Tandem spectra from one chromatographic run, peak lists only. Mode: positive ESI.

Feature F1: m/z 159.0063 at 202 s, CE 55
mz  Rel. Int.
78.9977  25
97.0081  100
106.9924  31
120.0239  12
125.0028  49
130.0081  6
148.0186  6

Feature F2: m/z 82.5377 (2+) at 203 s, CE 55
mz  Rel. Int.
55.0551  8
56.9656  39
59.5220  6
62.0248  4
67.5106  10
71.0298  100
71.5300  8
72.0285  10
80.0351  28
80.9322  4
82.5378  27
100.0248  22
118.0352  5
121.9584  5
148.9690  5

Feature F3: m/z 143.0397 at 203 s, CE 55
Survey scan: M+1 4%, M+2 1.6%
mz  Rel. Int.
53.9308  8
60.9874  20
69.0100  8
78.9978  35
84.9602  20
85.9452  9
97.0081  91
102.0136  18
103.1113  10
120.0240  100
138.0343  48

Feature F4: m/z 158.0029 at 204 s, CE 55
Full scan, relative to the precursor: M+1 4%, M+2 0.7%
mz  Rel. Int.
78.9977  40
97.0082  100
106.9924  38
120.0240  7
125.0028  57
130.0083  5

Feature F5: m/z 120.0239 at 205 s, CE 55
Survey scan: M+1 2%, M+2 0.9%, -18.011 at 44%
mz  Rel. Int.
78.9978  68
91.0548  40
93.0703  35
97.0081  100
103.0547  78
120.0239  76

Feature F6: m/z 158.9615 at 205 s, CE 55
mz  Rel. Int.
78.9978  32
97.0082  100
106.9925  36
120.0240  8
125.0028  54

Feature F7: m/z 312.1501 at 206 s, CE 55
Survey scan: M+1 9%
mz  Rel. Int.
84.9603  6
120.0810  5
158.0397  33
160.0552  100
172.0189  6
176.0500  5
178.0652  7
179.0857  11
183.0711  11
190.0292  10
225.1184  15
229.0765  6
243.1287  24
253.1132  10
256.0278  6
269.1085  27
271.1233  20
289.1343  31

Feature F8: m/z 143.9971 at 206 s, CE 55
mz  Rel. Int.
62.9300  41
78.9979  31
84.9604  82
97.0083  100
102.8935  16
103.9564  17
120.0240  56
121.9666  69
138.0344  33

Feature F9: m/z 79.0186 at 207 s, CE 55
mz  Rel. Int.
56.9657  100
60.9873  16
67.5108  15
72.9378  4
76.5159  21

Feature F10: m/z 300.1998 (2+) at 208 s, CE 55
mz  Rel. Int.
81.0707  56
84.0816  58
86.0970  85
99.0447  28
102.0920  100
123.1171  61
130.0656  68
145.0499  53
159.0656  44
185.0717  40
202.1082  38
203.9662  27
203.9777  44
211.0872  49
216.1231  25
244.9487  63
272.9441  33
304.8789  41

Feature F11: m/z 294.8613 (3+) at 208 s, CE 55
mz  Rel. Int.
77.4123  11
81.0705  37
84.0815  32
84.9604  100
99.0447  20
102.0917  17
114.5655  17
123.1172  39
143.0944  32
145.0499  43
159.0652  12
169.0969  10
202.1076  64
203.3323  47
216.1231  16
285.1131  23
303.1232  28
304.8807  23

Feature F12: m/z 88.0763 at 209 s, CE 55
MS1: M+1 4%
mz  Rel. Int.
67.9526  1
70.0659  1
71.0543  1
72.0451  1
88.0763  100

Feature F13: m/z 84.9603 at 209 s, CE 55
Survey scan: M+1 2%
mz  Rel. Int.
56.9656  100
71.9526  22
84.9604  99

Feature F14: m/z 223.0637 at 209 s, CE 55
mz  Rel. Int.
91.0549  5
93.0705  7
134.9814  10
150.9765  20
156.9871  5
166.9713  28
178.9713  100
184.9821  6
194.9663  10
209.0119  4

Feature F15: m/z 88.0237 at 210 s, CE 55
mz  Rel. Int.
67.9525  100
70.0659  64
88.0221  56

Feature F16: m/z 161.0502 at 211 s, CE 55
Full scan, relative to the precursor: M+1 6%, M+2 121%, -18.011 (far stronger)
mz  Rel. Int.
56.9656  4
78.9978  7
84.9604  5
97.0082  28
105.0704  5
114.9713  6
120.0241  14
133.0653  4
138.0343  100
161.0505  13

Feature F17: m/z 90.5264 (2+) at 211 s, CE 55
mz  Rel. Int.
56.9656  15
68.9529  100
72.9379  7
87.0046  9
98.5126  5
113.9641  22
115.9645  8
131.9746  6

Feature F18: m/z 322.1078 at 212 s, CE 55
mz  Rel. Int.
52.9167  14
56.9656  30
84.9603  34
88.9503  16
132.0238  100
140.0022  18
158.0126  35
233.0865  56
279.0932  34
293.8190  21
299.0920  60
304.8773  49

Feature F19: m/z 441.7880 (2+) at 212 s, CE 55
mz  Rel. Int.
70.9886  20
76.3638  17
79.4983  16
81.0707  50
84.0814  100
85.0566  16
99.0446  24
102.0920  36
115.0396  20
123.1174  70
145.0498  39
159.0656  42
162.7372  19
202.1075  88
216.1235  29
291.6317  18
324.2187  32
470.2656  21

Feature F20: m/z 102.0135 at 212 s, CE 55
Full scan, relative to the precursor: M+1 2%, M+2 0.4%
mz  Rel. Int.
60.9873  11
78.9978  31
97.0082  100

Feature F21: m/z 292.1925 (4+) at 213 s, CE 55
mz  Rel. Int.
81.0706  48
84.0815  38
99.0448  24
102.0921  20
114.5656  40
123.1171  47
126.0554  16
139.0299  13
143.0943  52
145.0501  59
181.0976  16
202.1077  100
209.2301  14
216.1237  18
234.9966  14
247.9930  67
265.9738  28
304.8744  12

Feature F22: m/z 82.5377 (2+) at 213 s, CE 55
mz  Rel. Int.
55.0551  11
56.9656  36
62.0247  8
67.5107  6
71.0299  100
71.5301  10
72.0287  12
77.0090  5
80.0351  31
80.9320  5
82.5378  22
100.0249  30
118.0352  6
121.9584  11
130.9586  5
148.9689  9

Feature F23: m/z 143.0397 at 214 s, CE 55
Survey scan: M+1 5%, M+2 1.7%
mz  Rel. Int.
60.8984  11
60.9874  26
78.9978  43
84.9604  12
94.9156  9
97.0081  91
102.0138  15
120.0240  100
138.0344  53
143.0401  14

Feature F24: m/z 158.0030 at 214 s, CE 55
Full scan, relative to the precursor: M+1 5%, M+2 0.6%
mz  Rel. Int.
78.9978  37
97.0082  100
106.9925  39
120.0240  6
125.0029  57
130.0083  4

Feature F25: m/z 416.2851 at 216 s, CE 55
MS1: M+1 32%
mz  Rel. Int.
56.9736  49
89.0602  100
112.0648  50
207.8203  69
208.9553  56
269.8238  52
302.2573  45

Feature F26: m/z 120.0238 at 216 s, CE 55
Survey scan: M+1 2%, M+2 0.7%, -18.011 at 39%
mz  Rel. Int.
69.9258  28
71.0430  26
91.0548  56
95.0498  31
97.0081  100
103.0548  65
120.0240  57

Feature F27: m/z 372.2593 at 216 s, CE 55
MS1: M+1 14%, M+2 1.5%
mz  Rel. Int.
66.0266  9
89.0603  100
133.0860  16
137.8808  8
141.9658  9
195.1046  9
299.8401  9
304.8771  10
311.7718  9

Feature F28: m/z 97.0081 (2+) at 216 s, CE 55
mz  Rel. Int.
55.0551  6
55.9353  46
55.9367  6
56.9430  7
56.9656  100
67.4531  15
67.9525  14
68.4532  13
69.0343  4
70.0660  7
71.3542  5
72.9378  4
79.0550  6
97.0082  31
134.0124  5

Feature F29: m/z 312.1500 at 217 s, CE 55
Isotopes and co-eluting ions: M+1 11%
mz  Rel. Int.
70.0658  5
84.9604  12
132.0240  5
148.0550  6
158.0396  29
160.0551  100
172.0188  7
174.0708  5
179.0858  6
183.0709  11
190.0294  10
225.1181  14
243.1289  20
253.1126  6
269.1080  31
271.1231  15
287.1186  8
289.1339  26

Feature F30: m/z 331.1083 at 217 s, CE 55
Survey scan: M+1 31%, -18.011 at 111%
mz  Rel. Int.
71.0735  46
71.0756  66
71.0912  47
72.0815  81
73.0290  69
74.0674  50
84.0816  94
86.0970  50
94.0573  42
100.0669  48
155.1545  44
172.0188  49
190.0291  84
201.0812  60
225.1779  46
284.1554  83
304.8728  85
313.0988  100

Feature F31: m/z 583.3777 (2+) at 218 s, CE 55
mz  Rel. Int.
81.0707  32
84.0815  100
86.2931  17
95.0862  17
99.0446  26
102.0920  57
123.1172  48
128.0049  15
145.0499  46
159.0655  36
202.1077  81
206.6580  22
206.6680  27
216.1239  27
319.3483  14
668.5526  16
862.1948  15
934.7798  14

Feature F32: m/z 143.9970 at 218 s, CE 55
mz  Rel. Int.
53.0123  15
62.9299  59
64.0716  18
74.0865  18
78.9978  62
84.9604  73
97.0082  100
113.0469  17
120.0239  77
121.9666  83
138.0343  24

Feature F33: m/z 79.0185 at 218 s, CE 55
mz  Rel. Int.
56.9656  100
60.0453  4
60.9873  15
67.5107  12
72.9379  5
76.5158  20
79.0186  6

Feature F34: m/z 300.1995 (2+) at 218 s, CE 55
mz  Rel. Int.
81.0706  51
84.0814  48
86.0971  90
99.0444  24
102.0919  100
123.1171  71
130.0653  19
145.0498  40
159.0654  29
185.0712  30
188.0499  20
202.1076  52
205.7929  38
211.0867  62
239.0818  24
244.9487  31
272.9438  32
283.1077  38

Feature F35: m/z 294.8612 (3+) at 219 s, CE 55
mz  Rel. Int.
81.0706  65
84.0814  45
84.9603  89
85.0654  14
95.0862  14
99.0445  39
102.0919  100
102.9708  18
114.5657  21
123.1172  64
143.0944  20
145.0498  69
159.0654  25
202.1074  77
207.4944  13
216.1236  30
285.1117  28
303.1228  23

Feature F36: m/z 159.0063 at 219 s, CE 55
mz  Rel. Int.
78.9977  24
97.0081  100
106.9923  29
120.0238  13
125.0027  47
130.0081  6
148.0185  6

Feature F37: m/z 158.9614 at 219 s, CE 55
mz  Rel. Int.
78.9977  37
97.0081  100
106.9924  36
120.0239  7
125.0028  48
130.0082  5

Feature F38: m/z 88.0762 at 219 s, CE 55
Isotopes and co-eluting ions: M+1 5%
mz  Rel. Int.
61.0252  1
65.9032  1
70.0659  1
72.0451  1
88.0763  100

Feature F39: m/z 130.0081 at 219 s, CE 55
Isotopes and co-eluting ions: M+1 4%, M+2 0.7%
mz  Rel. Int.
60.9873  9
78.9977  30
97.0081  100
120.0239  23

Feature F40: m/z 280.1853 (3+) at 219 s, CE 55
mz  Rel. Int.
61.0165  6
65.9685  6
81.0707  18
84.0814  11
84.9603  15
99.0446  14
120.0813  17
123.1172  20
145.0496  11
149.0236  100
150.0269  15
159.0650  7
202.1077  20
234.9521  13
266.9994  8
299.0618  7
299.0913  8
490.4224  6

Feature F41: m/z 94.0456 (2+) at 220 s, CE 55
mz  Rel. Int.
53.0394  10
67.0550  47
80.9319  12
81.2332  11
81.5261  13
90.5314  19
91.0018  58
91.0548  20
91.4819  15
92.0001  12
99.5366  14
104.9083  21
121.9582  48
123.9549  24
130.9585  54
148.9689  100
150.9659  23
171.9851  21

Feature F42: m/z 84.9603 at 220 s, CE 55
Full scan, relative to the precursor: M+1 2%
mz  Rel. Int.
56.9656  95
71.9526  25
84.9604  100

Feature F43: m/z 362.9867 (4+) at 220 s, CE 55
mz  Rel. Int.
102.0919  23
114.5652  10
120.0814  14
123.1174  36
129.0187  17
130.0656  14
143.0944  17
145.0499  62
156.1023  10
159.0658  20
202.1077  100
207.5721  18
216.1234  21
304.8717  15
324.2160  11
339.1134  36
578.6899  10
771.2949  11

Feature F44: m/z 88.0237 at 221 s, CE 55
mz  Rel. Int.
68.4530  100
70.0658  61

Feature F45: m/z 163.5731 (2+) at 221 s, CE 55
mz  Rel. Int.
56.9656  23
79.0549  18
80.9458  29
91.0548  10
95.0497  44
97.0082  9
98.9562  7
105.0340  14
105.0452  7
109.0289  8
116.9666  100
121.9580  12
133.0286  76
135.0443  91
137.0419  10
139.9824  74
165.1388  8
180.9603  9

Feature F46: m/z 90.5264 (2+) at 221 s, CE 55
mz  Rel. Int.
56.9656  13
65.0394  4
68.9529  100
72.9379  5
76.5159  5
87.0047  12
113.9641  24
115.9645  6
131.9747  6

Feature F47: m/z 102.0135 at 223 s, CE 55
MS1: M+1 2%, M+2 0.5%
mz  Rel. Int.
60.9873  12
78.9977  32
97.0081  100

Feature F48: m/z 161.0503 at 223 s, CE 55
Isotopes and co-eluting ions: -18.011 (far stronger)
mz  Rel. Int.
56.9657  4
78.9978  5
84.9604  5
97.0081  18
114.9713  5
120.0240  13
138.0343  100
161.0504  12

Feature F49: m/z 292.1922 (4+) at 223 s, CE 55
mz  Rel. Int.
81.0705  57
84.0814  47
85.0654  14
95.0860  13
99.0447  34
102.0918  66
114.5654  19
123.1171  71
143.0943  32
145.0497  82
159.0656  18
202.1076  100
203.1107  13
206.8270  13
216.1232  31
227.1388  11
247.9928  30
265.9732  15

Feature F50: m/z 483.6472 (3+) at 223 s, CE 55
mz  Rel. Int.
102.0919  31
123.1173  38
131.1052  13
139.7366  11
145.0497  35
174.1222  13
184.1333  16
202.1075  100
209.2276  15
216.1228  18
282.9786  12
501.2264  14
564.8441  15
882.4174  14
1216.5509  17
1232.6064  19

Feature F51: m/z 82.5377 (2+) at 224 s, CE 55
mz  Rel. Int.
55.0551  9
56.9656  42
59.5220  6
62.0247  6
67.5107  6
71.0298  100
71.5301  6
72.0286  11
76.5158  5
80.0351  25
80.9321  7
82.5378  26
91.5429  5
100.0249  27
121.9582  6
148.9688  8

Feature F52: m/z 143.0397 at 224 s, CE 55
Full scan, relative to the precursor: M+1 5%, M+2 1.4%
mz  Rel. Int.
60.9872  11
78.9978  29
84.9603  13
96.8948  6
97.0081  80
102.0135  11
120.0239  100
138.0343  20
143.0395  6

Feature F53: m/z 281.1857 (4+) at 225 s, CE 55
mz  Rel. Int.
81.0706  71
84.0815  39
84.9603  16
99.0446  28
102.0919  15
114.5656  17
123.1171  79
143.0944  18
145.0498  70
159.0655  25
184.9697  21
202.1076  100
216.1233  25
234.9519  26
241.0439  17
259.0546  14
283.0307  20
299.0627  33

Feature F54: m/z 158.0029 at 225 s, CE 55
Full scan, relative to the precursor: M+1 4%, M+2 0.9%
mz  Rel. Int.
78.9977  38
97.0081  100
106.9924  42
120.0239  7
125.0028  56
130.0082  4

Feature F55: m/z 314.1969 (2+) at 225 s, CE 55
mz  Rel. Int.
73.0292  40
81.0705  52
84.0814  34
84.9603  15
86.0970  26
95.0861  12
99.0445  28
102.0918  19
115.0395  17
123.1172  52
130.0865  100
145.0498  40
159.0653  26
160.0550  13
202.1075  63
216.1230  31
304.8693  12
333.0767  12

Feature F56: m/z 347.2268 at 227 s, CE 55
mz  Rel. Int.
123.1172  38
130.0653  14
143.0944  25
145.0497  53
159.0653  14
190.0292  17
202.1076  100
206.6743  17
216.1232  27
236.0501  67
255.0195  18
256.0273  71
303.0920  40
304.8728  21
319.9600  29
321.1014  13
323.1182  14
324.1218  61

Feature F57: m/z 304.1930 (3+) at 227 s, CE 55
mz  Rel. Int.
73.0292  27
81.0706  93
84.0814  82
99.0446  41
102.0918  52
123.1171  87
130.0656  48
130.0865  90
145.0499  90
202.1076  100
205.4308  26
205.4415  28
208.9550  43
216.1230  30
258.1394  32
277.1134  30
286.1342  26
323.1196  28

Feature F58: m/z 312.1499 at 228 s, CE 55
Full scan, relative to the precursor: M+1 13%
mz  Rel. Int.
70.0659  5
84.9604  11
158.0395  32
160.0551  100
179.0860  8
183.0710  13
187.0661  5
190.0292  5
225.1183  14
229.0764  6
243.1287  20
253.1128  10
269.1079  33
271.1235  18
287.1183  8
289.1339  35
304.8691  5
312.1498  5

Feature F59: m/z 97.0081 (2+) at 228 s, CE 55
mz  Rel. Int.
55.9352  36
56.9656  100
66.9525  5
67.4532  11
67.9525  6
68.4532  11
69.0343  4
70.0660  7
72.9379  6
78.9977  6
79.0550  4
97.0082  28
97.0114  6

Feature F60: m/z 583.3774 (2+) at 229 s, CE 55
mz  Rel. Int.
83.0107  26
84.0815  92
102.0918  100
123.1172  74
145.0497  56
159.0650  52
202.1072  64
205.3522  71
304.8676  60
334.8892  31
354.5053  25
459.5533  28
480.2406  29
558.0950  28
638.8268  28
1017.2368  35

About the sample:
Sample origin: Bacteroides fragilis
MS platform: Thermo Q-Exactive HF
Preparation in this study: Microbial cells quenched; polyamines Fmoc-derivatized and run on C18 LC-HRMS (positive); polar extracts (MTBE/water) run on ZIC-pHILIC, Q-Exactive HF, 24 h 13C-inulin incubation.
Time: 24 h
Treatment: 13C-labelled inulin tracer
Method: Fmoc-derivatization-LC-HRMS
Material: microbial cells
Strain: ATCC 25285
Dataset: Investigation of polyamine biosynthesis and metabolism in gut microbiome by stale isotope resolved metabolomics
